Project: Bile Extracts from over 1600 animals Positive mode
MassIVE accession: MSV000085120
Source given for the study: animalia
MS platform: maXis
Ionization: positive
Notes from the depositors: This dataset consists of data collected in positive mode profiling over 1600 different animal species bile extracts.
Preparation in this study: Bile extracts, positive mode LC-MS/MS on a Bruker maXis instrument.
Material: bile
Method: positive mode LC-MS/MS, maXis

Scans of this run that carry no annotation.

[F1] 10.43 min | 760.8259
MZ:
129.0665 134.9875 158.0249 158.9662 200.9557 216.9217 218.9189 226.9055 226.9509 227.9538 228.9520 270.9842 294.9376 352.8645 352.8981 354.8901 362.9240 404.9069 420.8116 420.8879 421.8947 422.8185 422.8941 430.8932 498.8851 692.1565
intensity:
3.04 3.38 2.91 27.83 15.88 59.81 16.05 8.52 100.00 3.94 3.04 4.07 6.04 4.62 13.70 8.14 6.85 3.00 3.59 6.04 4.88 6.46 3.72 4.58 2.91 3.38

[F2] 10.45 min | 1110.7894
MZ:
158.9626 200.9476 216.9225 226.9509 270.9851 294.9342 337.9299 362.8678 362.9294 363.8921 404.8615 430.8329 430.8659 430.9136 431.9263 460.8327 498.8631 498.9046 540.8862 546.2247 566.8214 566.8920 567.8912 568.9291 634.8751 702.8479 836.6580 837.6733
intensity:
20.94 4.91 7.46 100.00 5.80 9.54 4.70 9.95 44.09 4.91 4.70 6.57 13.27 72.27 5.74 5.18 13.76 31.18 5.39 4.91 6.43 21.35 7.60 4.97 14.38 12.23 9.12 5.04

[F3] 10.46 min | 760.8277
MZ:
135.0011 158.9636 176.0593 200.9531 216.8813 216.9239 216.9713 218.9225 226.9105 226.9476 227.9558 260.9253 270.9851 282.9398 286.9048 294.9095 294.9424 298.0290 336.9262 352.8994 353.9096 355.0414 362.9168 420.8809 422.8135 530.8547 621.4612
intensity:
5.56 26.81 3.38 18.05 10.08 52.73 3.78 15.73 4.06 100.00 5.75 5.75 3.51 3.24 4.70 3.60 8.39 3.92 6.16 17.79 3.51 3.24 7.34 10.99 3.05 4.06 3.60

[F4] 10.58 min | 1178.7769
MZ:
158.9598 226.9508 270.9710 294.9401 316.1381 336.8879 362.9196 430.8010 430.9077 474.9405 497.8800 498.8988 499.7469 499.9018 540.8993 566.8859 634.8729 702.8615 703.8502 770.8494 836.6459 837.6674 838.7650 838.8386 859.6594 880.8007 906.2979 906.8312
intensity:
34.47 100.00 13.57 13.05 8.47 6.60 19.34 6.22 57.32 7.79 5.47 40.92 5.92 7.27 5.40 20.02 15.44 12.07 5.62 16.42 10.05 5.62 5.47 7.12 6.82 7.57 5.47 9.22

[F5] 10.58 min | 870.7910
MZ:
134.9991 158.9589 200.9556 216.9188 226.9501 227.9583 228.9488 243.9406 256.9485 268.9358 270.0016 270.9695 294.9345 305.1345 327.2185 336.9240 344.8752 352.8952 362.9225 384.2082 394.8857 398.8398 430.9144 462.8738 464.8741 536.8812 635.8610 760.8401
intensity:
6.23 23.33 10.85 5.14 100.00 4.28 3.67 5.52 8.57 3.48 3.33 10.61 6.76 3.85 4.62 8.42 3.90 5.24 24.94 3.28 3.71 3.85 8.81 6.19 4.71 3.28 3.95 3.28

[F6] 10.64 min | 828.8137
MZ:
135.0060 158.9654 176.0603 195.0192 200.9491 216.9269 218.9148 226.9500 266.2791 270.9565 280.9923 284.9879 285.9519 294.9442 336.9307 352.8957 354.8979 362.9233 420.8829 422.8512 422.8889 430.8915 504.5234 566.8855
intensity:
6.35 9.35 2.87 2.79 14.12 29.76 11.78 100.00 2.75 2.75 4.45 3.40 3.77 9.39 6.44 15.14 9.92 9.52 12.30 3.28 4.21 8.30 2.91 2.83

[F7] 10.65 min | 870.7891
MZ:
158.9631 162.0718 200.9500 216.9250 226.8958 226.9474 256.9585 270.9472 270.9884 272.9688 294.9378 311.0060 324.8969 336.9377 338.9790 362.9274 396.9088 404.9261 428.8275 430.9160 460.9204 462.8797 498.8298 498.8685 498.8994 530.8581 598.8414 868.6868
intensity:
32.18 4.28 6.76 6.30 5.60 100.00 5.14 5.95 9.94 4.74 19.47 4.97 4.22 4.51 5.32 21.14 4.16 4.33 4.33 18.14 5.72 5.95 4.22 4.33 7.10 4.56 4.39 5.14

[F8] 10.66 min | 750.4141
MZ:
135.0034 158.9630 200.9552 201.9608 216.9250 218.9142 226.9497 270.9734 273.1096 362.9205 412.8506 430.9141 616.5590 617.5512 679.4189 694.3318 709.0976 709.1824 709.2436 709.3790 710.2678 710.3824 711.2871 711.3796 712.3188 712.3921 713.3713 750.4031
intensity:
9.21 6.11 4.58 3.66 14.06 5.09 29.52 6.71 3.33 3.79 3.24 4.90 9.16 5.55 4.63 4.12 3.70 6.34 3.84 100.00 5.78 49.51 11.29 57.96 4.81 13.83 6.81 8.98

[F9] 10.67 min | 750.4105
MZ:
135.0024 158.9666 200.9566 206.8963 216.8909 216.9210 218.9238 226.9483 256.9629 265.2070 270.9386 270.9721 339.1808 352.8912 394.8879 616.5623 617.5132 693.3486 694.3529 709.2081 709.3817 710.3833 711.2723 711.3774 712.3065 712.3919 713.4163 750.4160
intensity:
6.53 5.63 6.87 2.34 2.39 16.05 3.77 25.00 3.32 3.35 3.12 4.96 2.51 2.56 2.93 6.25 2.82 2.62 2.42 4.56 100.00 47.95 10.36 54.64 2.65 16.19 2.90 6.48

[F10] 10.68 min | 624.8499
MZ:
145.9076 158.9631 200.9464 216.9191 218.9166 226.9514 270.9769 284.8985 287.9824 290.9105 294.9411 340.3359 352.8909 352.9258 393.9373 413.9834 415.9760 455.9519 455.9899 457.9700 475.9865 477.9796 540.0107 603.0201 621.8989 621.9410 622.0233 623.0366
intensity:
4.67 45.80 12.95 38.65 16.09 73.14 8.95 9.75 4.67 5.34 7.01 6.08 5.61 6.41 5.61 10.75 5.14 6.61 7.01 5.81 11.15 11.28 30.71 5.01 6.61 15.62 100.00 29.91

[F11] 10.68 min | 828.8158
MZ:
158.9623 159.9551 200.9549 216.9218 218.9169 226.9514 227.9541 270.9824 284.9175 294.9315 312.0376 336.9274 352.8967 354.8916 362.9042 362.9305 420.8807 421.8914 422.8872 430.9063 492.8729 540.8858 608.8542 673.5411 691.4970 693.7422 704.5734 826.4099
intensity:
18.31 2.77 8.19 35.38 6.56 100.00 5.58 11.00 4.28 3.30 5.12 4.82 19.08 6.82 4.36 6.82 6.60 3.60 3.30 7.93 2.62 2.62 2.88 2.69 2.62 2.77 2.81 2.62

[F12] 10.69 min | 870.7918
MZ:
158.9641 200.9453 218.9178 226.9513 228.9584 243.9305 270.9743 294.9130 294.9446 299.0638 299.1025 316.9336 325.1945 326.9015 336.9172 352.9007 362.9270 380.9654 395.2096 396.9492 420.8660 421.2144 430.9129 488.8587 530.8645 566.8655 668.5934 868.6647
intensity:
26.10 10.37 3.87 100.00 4.14 4.86 10.14 5.59 7.41 3.50 3.32 3.32 3.64 3.73 5.41 5.14 15.28 3.27 3.73 3.68 4.82 3.59 11.60 3.18 4.64 6.27 4.09 3.73

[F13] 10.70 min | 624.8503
MZ:
99.9928 158.9633 200.9519 216.9219 218.9211 226.9502 229.9019 269.9422 270.9321 270.9772 286.9842 291.9427 329.9662 331.9349 351.9538 352.8878 391.9723 393.9593 415.9808 455.9738 477.9835 538.0320 540.0052 541.0219 558.0126 622.0280 622.9626 623.0310
intensity:
4.52 36.94 8.40 39.94 15.08 64.70 4.13 4.17 4.67 5.60 3.88 4.37 5.55 4.76 6.98 5.65 4.47 8.74 7.27 6.43 6.48 5.40 23.03 7.22 11.93 100.00 8.40 23.38

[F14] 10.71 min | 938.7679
MZ:
158.9645 162.0487 172.9831 200.9479 216.9105 226.9493 243.9356 256.9597 270.9910 294.9248 300.9146 312.0417 326.9039 336.9231 362.8872 362.9262 394.8855 404.9086 420.8850 430.9109 462.8739 464.8954 472.9071 498.8939 532.9999 566.8842 713.4991 870.6841
intensity:
13.21 4.50 4.10 13.00 10.90 100.00 3.99 4.40 6.45 8.54 6.86 4.14 6.55 9.36 5.53 33.89 5.99 5.37 6.35 23.23 4.66 4.50 4.97 7.21 4.71 4.20 4.35 4.04

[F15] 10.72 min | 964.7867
MZ:
158.9561 200.9508 216.9210 218.9172 226.8994 226.9488 227.9561 243.9389 270.9299 270.9741 284.9183 294.9346 336.9136 352.8832 362.9249 379.9250 420.8870 422.8566 430.8790 430.9076 488.8521 488.8861 498.8366 556.8502 624.8358 624.8687 627.8851 794.1123
intensity:
11.82 13.66 13.26 4.31 10.16 100.00 7.98 6.54 4.31 10.68 4.36 12.92 7.92 15.10 26.51 4.94 32.71 5.80 7.75 8.04 6.60 13.78 4.76 4.71 5.86 4.71 4.48 6.14

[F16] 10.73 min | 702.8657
MZ:
156.9875 158.9276 158.9635 176.0707 200.9542 226.9512 227.9576 294.9410 298.0278 362.9258 430.9183
intensity:
1.15 1.56 21.89 1.24 1.14 100.00 4.09 7.11 1.68 10.75 1.56

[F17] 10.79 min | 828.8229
MZ:
134.9928 158.9627 162.0483 200.9533 216.8921 216.9217 218.9185 226.9493 270.9649 286.0595 286.9009 294.9294 336.9261 352.8990 354.8847 362.8595 362.9237 420.8794 422.8841 430.9109 488.8889
intensity:
3.64 25.05 4.05 6.27 3.59 41.46 8.20 100.00 10.12 3.44 3.49 13.92 6.83 26.56 6.53 3.95 15.84 16.14 5.57 8.40 4.91

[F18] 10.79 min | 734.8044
MZ:
132.9869 158.9665 162.0472 190.8987 200.9572 203.0613 216.8837 218.9294 226.8902 226.9502 227.9512 228.9459 270.9767 294.9338 354.8665 362.9221 376.9784 430.8824 528.9254 668.5898 669.5323 669.6089 673.4426
intensity:
2.94 14.84 3.22 2.79 11.46 2.75 4.26 3.74 3.90 100.00 7.40 4.70 5.29 5.57 3.34 14.65 2.94 2.91 2.94 2.67 2.98 4.82 3.58

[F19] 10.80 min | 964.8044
MZ:
135.0040 158.9610 200.9550 216.9199 218.9212 226.8932 226.9123 226.9506 227.9550 270.9848 294.9377 336.9252 352.8979 354.9021 362.9098 420.8844 422.7596 422.8649 430.9169 472.8934 488.8282 488.8729 497.0038 540.8865 556.8577 558.8799 566.8721 624.8683
intensity:
7.06 7.83 11.17 18.23 6.99 5.84 9.05 100.00 5.07 6.16 9.11 12.51 22.60 8.47 16.49 29.39 5.97 11.94 15.98 5.33 5.52 9.24 5.07 6.68 10.46 5.84 7.89 7.38

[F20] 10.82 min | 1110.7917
MZ:
134.9975 158.9642 200.9554 216.9214 226.9519 227.9389 227.9625 294.9503 336.9319 362.8679 362.9239 363.9159 394.8549 404.9123 430.8320 430.9147 431.9103 432.9152 498.9081 566.8796 608.8817 617.4961 634.7771 634.8882 702.7976 702.8728 770.8593 838.8346
intensity:
4.72 17.88 5.32 5.26 100.00 7.95 6.10 5.56 5.50 5.98 52.29 7.48 4.97 5.86 9.93 82.13 9.45 5.74 26.37 25.54 5.32 4.54 5.56 13.10 4.61 9.39 8.73 7.59

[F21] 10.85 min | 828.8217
MZ:
135.0004 158.9613 162.0473 176.0629 200.9529 216.9200 218.9164 226.9506 252.9613 260.9241 269.9927 270.9620 284.8927 285.9137 286.9944 294.9420 295.9282 336.9166 352.8974 362.9227 404.9115 418.9801 420.8882 420.9970 422.8843 430.8923 488.8696 498.9117
intensity:
4.53 25.27 4.28 5.09 26.46 61.04 28.54 100.00 4.28 4.71 4.78 11.82 4.78 6.98 4.28 11.32 4.46 7.10 30.74 24.63 5.91 5.97 10.37 5.91 4.90 9.11 5.15 5.91

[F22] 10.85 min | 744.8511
MZ:
133.0906 135.0011 158.9515 162.0492 174.9159 200.9126 200.9501 201.9467 216.8933 226.9533 268.9331 270.9379 270.9768 314.2753 336.9209 378.9698 396.9729 404.9051 430.9060 472.9047 474.9433
intensity:
4.09 24.01 5.11 8.18 4.03 5.54 100.00 4.21 4.03 37.35 4.45 7.70 59.13 4.33 34.59 4.21 4.69 10.17 4.57 6.44 5.41

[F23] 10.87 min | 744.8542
MZ:
132.9665 135.0037 158.9649 200.9511 216.9108 226.9508 243.9438 268.9346 269.9924 270.9323 270.9778 295.9243 306.8961 336.9262 336.9954 337.9208 362.9296 404.9162 405.9192 406.9486 472.8265 472.9075 474.9307 533.9315 598.7789
intensity:
5.09 11.50 21.47 100.00 9.31 58.30 5.75 4.95 5.60 4.95 49.49 10.19 6.19 58.74 4.88 4.88 12.37 28.61 5.17 20.23 5.02 11.06 9.24 5.90 5.02

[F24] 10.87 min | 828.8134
MZ:
158.9626 166.0953 176.0710 200.9558 216.9255 218.9236 226.9495 243.9778 264.2408 270.9617 270.9910 284.9020 284.9170 294.9396 336.9263 352.9026 354.8659 354.9128 362.9175 420.8779 421.2289 422.8792 430.8989 488.8737 498.9122 526.2357 531.9185 621.0034
intensity:
14.07 3.97 4.30 15.09 35.21 17.71 100.00 4.14 5.03 4.14 4.24 4.58 5.87 14.07 5.76 13.96 4.86 5.47 8.15 24.58 4.53 10.56 8.61 4.97 4.36 4.69 4.41 4.53

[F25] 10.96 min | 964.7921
MZ:
135.0032 158.9625 200.9531 216.9168 218.9127 226.9505 227.9495 256.9246 270.9716 284.9098 290.1289 293.1164 294.9370 336.9372 352.8782 352.9009 362.8781 362.9194 404.8743 404.9027 420.8693 422.8866 430.9069 488.8730 489.8816 498.8708 512.9737 626.9991
intensity:
10.66 18.18 16.39 22.62 12.04 100.00 7.84 5.90 28.76 6.38 6.06 6.22 13.00 7.11 6.95 9.61 6.62 35.38 6.62 7.03 16.97 9.77 22.38 16.15 5.73 10.50 9.69 7.35

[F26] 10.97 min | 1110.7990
MZ:
135.0031 158.9434 158.9619 200.9559 226.9495 243.9330 294.9351 295.9487 336.9196 362.9177 396.8953 430.8169 430.9180 431.8898 432.9218 433.9950 488.8451 498.8945 501.9872 566.8195 566.8809 567.8695 625.0610 634.8859 702.8627 770.8088 770.8571 838.8237
intensity:
4.42 5.10 8.53 8.11 100.00 6.51 16.52 6.69 5.52 52.29 5.40 14.18 89.40 5.59 5.52 5.52 4.61 47.58 7.43 8.53 29.76 10.13 4.48 20.13 18.42 7.06 7.06 5.83

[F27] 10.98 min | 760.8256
MZ:
149.0203 158.9632 162.0578 172.0340 175.9466 200.9241 200.9533 216.9164 218.9232 226.9493 227.9638 236.9223 270.9647 284.8785 294.9379 336.9243 352.8521 352.8960 362.9106 420.8289 420.9001 421.2451 421.9102 422.8998 472.9019 556.8538
intensity:
6.56 26.27 6.82 4.64 4.98 12.15 16.38 42.87 14.67 100.00 9.69 4.64 13.85 7.98 6.41 6.90 7.03 9.42 15.70 5.80 7.78 5.33 4.85 4.98 4.91 6.90

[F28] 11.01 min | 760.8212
MZ:
135.0035 148.0325 158.9663 184.0757 200.9507 215.9687 216.9219 218.9085 226.9512 270.9698 284.9132 284.9914 294.9328 296.0145 336.9268 338.9458 352.8961 353.9115 359.1309 362.9341 420.8701 420.9069 488.8742 621.4789 692.8157 693.4662
intensity:
17.00 4.64 27.47 4.51 14.98 5.89 29.49 23.74 100.00 4.58 5.04 4.51 6.60 4.38 4.71 5.69 12.36 7.00 4.77 5.23 4.84 4.51 4.38 7.06 6.87 5.23

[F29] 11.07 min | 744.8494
MZ:
135.0025 158.9679 175.0377 200.9164 200.9505 201.9488 216.9171 226.9512 260.9179 268.9253 270.9745 272.9725 336.9312 338.9834 375.2151 404.9085 524.9350 653.6168 660.5510 675.3429
intensity:
29.00 12.05 4.46 5.59 100.00 4.95 4.30 38.26 3.82 6.73 25.56 6.02 21.95 4.14 4.09 5.22 3.66 3.66 3.60 3.71

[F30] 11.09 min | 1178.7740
MZ:
134.9965 158.9640 200.9354 226.9024 226.9492 294.9376 362.9266 364.9238 430.9128 431.9121 432.8945 432.9338 498.9039 500.9684 566.7980 566.8912 567.8928 612.9301 634.8712 702.7794 702.8571 703.8434 770.8191 770.8577 838.8772 839.8589 872.3582 974.8245
intensity:
7.29 29.25 6.33 5.93 76.27 14.75 47.12 7.37 100.00 9.86 5.45 5.85 38.79 7.93 5.69 52.25 8.73 5.61 25.95 5.61 14.90 5.69 12.18 14.10 6.81 6.25 5.53 6.17

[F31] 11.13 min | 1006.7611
MZ:
134.0180 134.9973 158.9594 200.9508 210.1461 226.9505 256.9606 294.9363 362.9239 394.8999 430.9069 431.9280 472.8804 498.8873 566.8638 634.8546 673.0226 727.9080 807.6550 907.7983
intensity:
3.99 4.86 10.47 5.99 3.78 100.00 4.53 10.58 31.91 5.29 27.15 5.94 3.73 7.40 6.53 7.07 3.78 3.73 3.62 4.43

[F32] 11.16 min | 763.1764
MZ:
158.9683 167.0522 200.9570 216.9187 218.9184 225.0441 226.9526 239.0750 239.1041 270.9702 283.9651 284.9555 294.9370 299.0623 300.0527 301.0585 302.0479 303.0592 336.9280 352.8935 356.0563 359.0356 361.0165 362.9256 416.9822 430.8998 476.0309 763.1789
intensity:
18.96 12.29 6.88 32.86 12.57 11.58 91.70 5.48 7.87 16.22 9.27 6.04 9.06 16.02 13.42 13.83 6.04 6.53 7.45 6.88 9.76 13.77 10.88 19.31 6.67 6.11 6.11 100.00

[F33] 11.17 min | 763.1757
MZ:
107.9456 134.9999 149.0432 158.9577 167.0428 176.0438 200.9493 216.8949 216.9244 218.9225 225.0428 226.9499 284.9962 294.9382 299.0554 300.0516 301.0661 345.0068 352.8894 356.0775 359.0053 360.0326 361.0215 362.9240 430.9063 431.0881 599.5069 763.1766
intensity:
5.50 6.45 6.63 10.11 8.78 6.45 11.24 5.43 17.63 13.39 5.05 100.00 6.51 10.74 10.68 11.56 5.31 6.19 15.80 5.43 5.18 10.68 7.52 8.34 7.52 5.43 5.69 61.28

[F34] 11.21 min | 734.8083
MZ:
135.0001 158.9621 172.0386 174.9585 200.9530 216.9149 226.9527 227.9549 255.0641 270.9771 294.9375 298.9843 324.8741 326.9352 362.9181 430.9223 440.9197 446.9129
intensity:
3.52 26.51 4.26 3.92 3.57 3.81 100.00 11.25 3.38 9.05 9.05 3.38 4.31 5.48 9.74 9.34 3.28 3.47

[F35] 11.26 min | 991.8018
MZ:
107.9709 158.9669 200.9513 226.9491 243.9320 294.9365 308.0288 310.9986 311.9007 312.0349 315.0047 336.9284 362.9208 379.9148 379.9862 430.9183 447.8951 467.9557 512.9062 515.8943 566.8611 586.0481
intensity:
7.51 12.77 4.70 100.00 10.39 9.61 4.77 5.33 6.52 5.19 8.77 5.40 16.28 8.00 5.69 22.67 14.60 5.05 5.33 7.72 5.33 5.76

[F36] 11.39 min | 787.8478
MZ:
107.9694 158.9611 176.0621 200.9598 226.8748 226.9513 243.9442 270.9770 294.9378 308.0142 308.9514 311.8881 312.0422 314.9930 336.9312 362.8636 362.9301 379.0288 379.8995 380.9797 430.9037 431.9123 450.9889 496.8866 785.5004
intensity:
6.16 14.47 7.82 8.70 5.45 100.00 21.50 7.35 6.96 5.45 5.30 5.53 14.94 6.16 7.98 6.80 14.23 7.98 5.93 8.86 6.40 5.45 7.35 5.53 5.53

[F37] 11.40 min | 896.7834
MZ:
158.9667 200.9473 216.9216 226.9117 226.9505 270.9615 294.9322 327.2352 352.9134 356.0652 362.9260 420.8773 430.8497 430.8902 430.9191 472.9051 474.9567 528.8761 558.8527
intensity:
14.66 6.77 13.85 10.24 100.00 14.03 9.83 5.48 5.72 6.04 22.24 9.99 5.48 15.39 24.57 6.20 5.80 5.96 7.65

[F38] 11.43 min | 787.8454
MZ:
107.9704 124.0289 158.9622 174.9450 176.0668 177.0475 200.9518 226.9494 243.9420 244.9839 247.0138 294.9442 298.0168 308.0033 310.9984 312.0448 312.9622 312.9964 362.9204 370.9201 379.9204 430.9177 447.0008 447.9127 588.9545
intensity:
3.80 3.64 15.89 3.91 8.45 4.33 4.01 100.00 16.21 5.03 3.85 4.44 4.60 3.85 4.28 16.64 4.39 3.91 11.45 3.64 4.39 6.79 4.98 7.54 3.64

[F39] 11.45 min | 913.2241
MZ:
158.9614 169.0457 200.9435 226.9466 227.9449 239.0972 240.0961 241.0846 268.9559 294.9346 298.9652 299.0717 336.9293 347.9820 355.0625 358.0677 362.9136 417.0155 420.8888 430.9080 431.0730 446.9650 540.8934 910.8894 910.9796 911.0659 911.2214 913.2113
intensity:
6.13 4.36 5.83 21.91 3.74 6.63 7.81 4.62 4.03 5.54 3.57 4.62 8.44 4.03 3.53 4.03 7.47 3.78 3.53 11.12 3.57 3.82 3.53 3.27 3.99 9.95 100.00 94.70

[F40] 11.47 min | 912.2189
MZ:
134.9983 158.9464 158.9652 167.0504 200.9509 216.9268 223.0816 225.0375 226.9515 239.0917 241.0968 243.8725 269.9902 298.0185 299.0526 301.0625 355.0524 356.0725 357.0439 357.0756 359.0277 360.0289 361.0243 362.9270 430.0804 430.9016 431.9196 912.2159
intensity:
3.63 4.62 8.18 3.98 5.92 3.07 3.07 5.11 33.02 5.87 3.34 3.90 2.95 6.14 5.77 4.10 5.72 4.49 3.73 4.45 7.27 5.50 3.09 7.42 3.02 5.01 3.41 100.00

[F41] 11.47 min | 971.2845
MZ:
158.9636 200.9455 202.0539 226.9503 227.9452 244.9444 270.9802 294.9383 354.8932 362.9228 426.1931 430.8076 430.9120 431.9066 492.9467 498.9002 566.8915 567.8703 634.8602 634.8923 702.8610
intensity:
11.57 4.19 3.38 100.00 3.50 3.18 4.11 11.11 3.74 49.19 3.50 3.99 53.61 6.15 2.89 12.13 17.07 3.05 3.09 4.15 4.64

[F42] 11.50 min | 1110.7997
MZ:
135.0071 158.9601 226.9510 228.9440 270.9762 294.9362 312.0313 336.9179 362.9265 363.9109 363.9336 430.9162 431.9273 488.8607 498.8864 499.9092 501.9835 566.8181 566.8737 567.8857 634.8738 670.4925 670.6088 702.8638 770.8263 838.8071 838.8500
intensity:
3.91 5.48 100.00 4.32 4.67 16.44 8.98 5.25 58.06 12.30 10.32 90.72 5.71 5.07 39.14 4.20 4.26 5.65 19.47 4.90 20.64 4.08 4.14 23.27 5.95 4.14 5.13

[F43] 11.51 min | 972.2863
MZ:
120.9870 158.9627 200.9551 226.9513 227.9570 265.9517 270.9767 292.9274 294.9418 362.9259 428.8974 430.9123 431.9179 447.9258 492.9156 498.8238 498.8999 566.8915 630.9624 634.8864 635.8884 702.8669
intensity:
2.13 10.21 2.37 100.00 3.81 2.04 2.46 2.07 12.49 43.65 2.04 43.70 4.03 2.25 2.13 2.10 12.82 6.91 2.10 3.03 3.27 4.62

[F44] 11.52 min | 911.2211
MZ:
158.9652 167.0541 168.0594 200.9512 225.0430 226.0425 226.9526 239.0954 240.0997 241.0916 299.0612 300.0332 300.0603 301.0581 355.0663 356.0692 357.0701 359.0348 360.0299 361.0258 362.0248 362.9260 429.0526 429.0865 430.0905 430.9099 431.0880 911.2192
intensity:
5.07 3.83 2.07 1.90 6.98 4.04 23.18 10.29 5.09 3.91 9.36 2.46 4.25 5.28 13.76 5.73 8.84 7.95 6.81 4.38 2.89 5.61 2.33 4.94 4.54 5.87 7.18 100.00

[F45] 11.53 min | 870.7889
MZ:
158.9590 200.9544 226.8972 226.9504 270.9740 292.9687 294.9221 321.2300 362.9219 392.9416 404.8754 430.7768 430.9128 459.9723 463.1962 491.9074 498.8950 566.8738 670.6482 770.8523
intensity:
19.46 3.74 4.96 100.00 4.92 4.09 9.23 2.92 24.68 3.00 3.00 3.18 19.63 3.09 3.53 3.18 4.09 3.13 4.09 3.13

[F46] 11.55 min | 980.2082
MZ:
135.0054 158.9686 200.9482 226.9511 227.9525 228.9605 270.9698 290.9607 294.9355 336.9284 362.9227 430.9158 431.9174 432.9417 434.8706 437.1888 498.9059 499.8860 634.8636 709.7815 911.1797 911.2285 912.2218 913.0986 913.2136 914.2010 915.2208 916.2230
intensity:
6.07 13.56 8.75 100.00 10.88 8.51 8.28 6.39 10.80 5.83 16.80 29.35 8.67 7.73 6.54 6.62 9.07 6.15 10.96 5.99 35.89 55.22 41.02 6.15 42.43 23.90 12.54 7.42

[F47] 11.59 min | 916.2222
MZ:
158.9680 200.9531 226.9509 270.9639 294.9440 299.0178 316.8456 336.9189 362.8759 362.9132 362.9364 404.9091 430.9038 431.9030 566.8958 784.4831 851.7019 911.0737 911.2133 912.0054 912.2222 912.7886 912.9445 913.2145 913.9889 914.0839 914.2223 916.2186
intensity:
5.79 3.73 20.03 1.95 2.46 1.58 1.62 3.11 2.13 1.73 2.94 1.73 1.82 2.04 2.02 1.58 1.56 1.93 3.20 3.03 41.16 2.08 2.44 100.00 3.66 8.07 74.12 17.48

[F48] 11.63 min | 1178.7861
MZ:
158.9596 176.0710 216.9236 226.9071 226.9478 228.9526 270.9827 294.9379 362.8450 362.9242 363.9302 404.9090 430.8193 430.9144 431.8731 431.9221 498.8886 566.8815 634.8859 635.8928 685.8416 702.8581 703.0433 770.7479 770.8380 770.8737 838.8379 906.8228
intensity:
15.44 7.01 7.65 9.01 84.86 7.51 8.65 8.94 6.57 32.59 6.15 5.93 8.44 100.00 6.43 10.58 43.09 31.03 40.09 5.65 5.79 30.10 5.15 7.51 12.65 18.87 10.72 5.15

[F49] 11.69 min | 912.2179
MZ:
158.9608 200.9547 226.0365 226.9521 228.9608 239.0928 240.0951 241.0945 242.0931 299.0286 299.0598 300.0561 355.0747 356.0658 357.0662 359.0230 360.0194 361.0200 362.9223 415.0481 418.9735 429.0591 430.0771 430.9177 431.0830 432.0791 498.8951 912.2222
intensity:
5.50 6.09 3.15 19.42 3.71 11.17 4.77 4.14 2.75 4.07 4.00 3.03 7.17 6.46 8.47 4.77 5.05 6.25 8.25 3.29 3.22 3.46 3.97 4.77 4.72 4.40 2.75 100.00

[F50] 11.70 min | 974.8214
MZ:
135.0022 158.9647 226.9486 227.9514 228.9539 270.9787 294.9407 295.9373 322.9643 336.8961 362.8298 362.9238 364.9441 430.9120 431.9026 498.9098 502.9900 566.8961 567.8692 625.1960 634.8693 702.8599 746.8824 911.2160 971.2111
intensity:
2.61 11.74 100.00 2.58 5.22 2.58 20.08 3.28 2.13 2.20 3.09 57.23 3.02 53.56 2.58 20.78 2.13 10.25 3.18 2.20 8.08 4.01 2.16 7.79 2.29

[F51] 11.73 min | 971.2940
MZ:
111.1075 135.0019 158.9618 200.9539 226.9520 227.1744 227.9570 237.0688 256.8903 270.9672 292.9641 294.9370 298.0269 331.1810 362.8320 362.9276 430.8480 430.9100 437.1945 498.8374 498.8915 503.2192 566.8465 566.8904 634.8358 634.8832 702.8626 760.8186
intensity:
2.53 6.47 9.67 2.90 100.00 2.71 6.43 3.38 2.60 5.50 2.97 23.94 3.75 2.57 3.31 43.38 3.79 49.66 3.01 3.05 13.45 3.12 6.24 7.06 2.57 3.20 3.68 2.71
